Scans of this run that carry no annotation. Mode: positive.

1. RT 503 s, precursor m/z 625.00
84.960 (80), 91.054 (16), 98.962 (17), 100.076 (21), 201.047 (64), 211.102 (12), 279.093 (60), 294.185 (14), 301.076 (18), 319.226 (18), 321.241 (21), 327.169 (22), 333.205 (17), 335.220 (28), 337.176 (13), 412.321 (100), 413.324 (26), 429.189 (14)

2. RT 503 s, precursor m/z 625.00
84.960 (100), 91.054 (17), 97.969 (17), 98.962 (21), 100.077 (28), 201.047 (85), 279.094 (95), 291.195 (18), 294.187 (24), 301.077 (24), 319.223 (20), 321.241 (26), 333.204 (19), 335.219 (32), 412.321 (83), 413.326 (26), 429.191 (51), 497.238 (17)

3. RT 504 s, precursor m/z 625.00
84.960 (100), 98.962 (23), 100.076 (30), 201.047 (84), 207.067 (22), 211.102 (30), 279.094 (99), 291.193 (22), 294.185 (29), 301.076 (28), 319.225 (21), 321.242 (29), 333.204 (20), 335.219 (32), 381.261 (21), 412.322 (61), 429.189 (91), 573.304 (22)

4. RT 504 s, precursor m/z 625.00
84.960 (60), 91.054 (13), 98.962 (12), 100.076 (20), 201.047 (58), 207.066 (16), 211.099 (18), 279.094 (60), 294.186 (22), 301.076 (21), 319.226 (17), 321.240 (18), 335.219 (21), 381.262 (13), 412.323 (22), 429.189 (100), 430.193 (22), 573.305 (23)

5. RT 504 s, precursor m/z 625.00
84.960 (45), 91.054 (9), 100.076 (14), 149.025 (9), 201.047 (42), 207.066 (13), 211.102 (12), 279.094 (38), 294.185 (17), 301.077 (12), 319.224 (10), 321.241 (14), 333.204 (10), 335.221 (12), 381.261 (9), 429.188 (100), 430.192 (23), 573.303 (18)

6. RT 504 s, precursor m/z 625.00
84.960 (35), 98.962 (8), 100.076 (11), 149.024 (8), 201.047 (32), 207.066 (12), 279.094 (32), 294.186 (11), 301.076 (10), 319.225 (8), 321.240 (12), 333.203 (9), 335.219 (12), 429.189 (100), 430.192 (22), 497.237 (10), 573.304 (20), 619.181 (8)

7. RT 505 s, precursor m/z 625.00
84.960 (37), 98.963 (9), 100.077 (12), 149.025 (11), 201.046 (30), 207.065 (12), 265.106 (8), 279.094 (33), 294.185 (8), 301.077 (9), 319.224 (10), 321.240 (13), 335.220 (12), 429.189 (100), 430.193 (22), 497.235 (10), 573.305 (17), 619.182 (10)

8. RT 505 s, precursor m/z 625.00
84.960 (42), 98.962 (10), 100.077 (15), 149.023 (11), 201.047 (35), 207.066 (14), 265.107 (8), 279.094 (32), 301.077 (9), 319.227 (10), 321.241 (13), 333.203 (9), 335.219 (11), 429.189 (100), 430.192 (19), 497.234 (14), 573.305 (13), 619.184 (10)

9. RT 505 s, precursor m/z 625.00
84.960 (55), 98.961 (13), 100.076 (16), 149.024 (12), 201.047 (52), 207.067 (20), 210.087 (14), 279.093 (49), 301.076 (14), 319.226 (16), 321.239 (24), 333.205 (11), 335.220 (19), 429.189 (100), 430.192 (22), 497.237 (26), 573.303 (12), 619.183 (16)

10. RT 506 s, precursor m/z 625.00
84.960 (88), 91.055 (18), 98.962 (17), 100.076 (24), 149.024 (18), 201.047 (88), 207.066 (26), 210.086 (25), 279.094 (90), 280.098 (18), 301.076 (24), 319.225 (25), 321.240 (38), 333.203 (20), 335.219 (25), 429.188 (100), 430.193 (22), 497.236 (45)

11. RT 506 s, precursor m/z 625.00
84.960 (100), 98.962 (25), 100.076 (28), 149.024 (20), 201.047 (86), 207.066 (26), 210.087 (34), 279.093 (92), 280.097 (20), 296.203 (20), 301.075 (31), 319.226 (29), 321.240 (45), 333.206 (24), 335.218 (27), 429.189 (76), 497.236 (64), 621.416 (18)

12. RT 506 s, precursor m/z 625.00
84.960 (98), 98.962 (21), 100.076 (33), 201.047 (99), 207.067 (27), 210.086 (40), 279.094 (100), 296.202 (62), 301.076 (29), 319.226 (25), 321.240 (45), 333.204 (22), 335.162 (21), 335.219 (24), 429.190 (57), 497.236 (73), 498.243 (19), 621.418 (26)

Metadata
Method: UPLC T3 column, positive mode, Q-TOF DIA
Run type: pooled QC
Data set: CoverCrop RootExudates LCMS/MS DIA
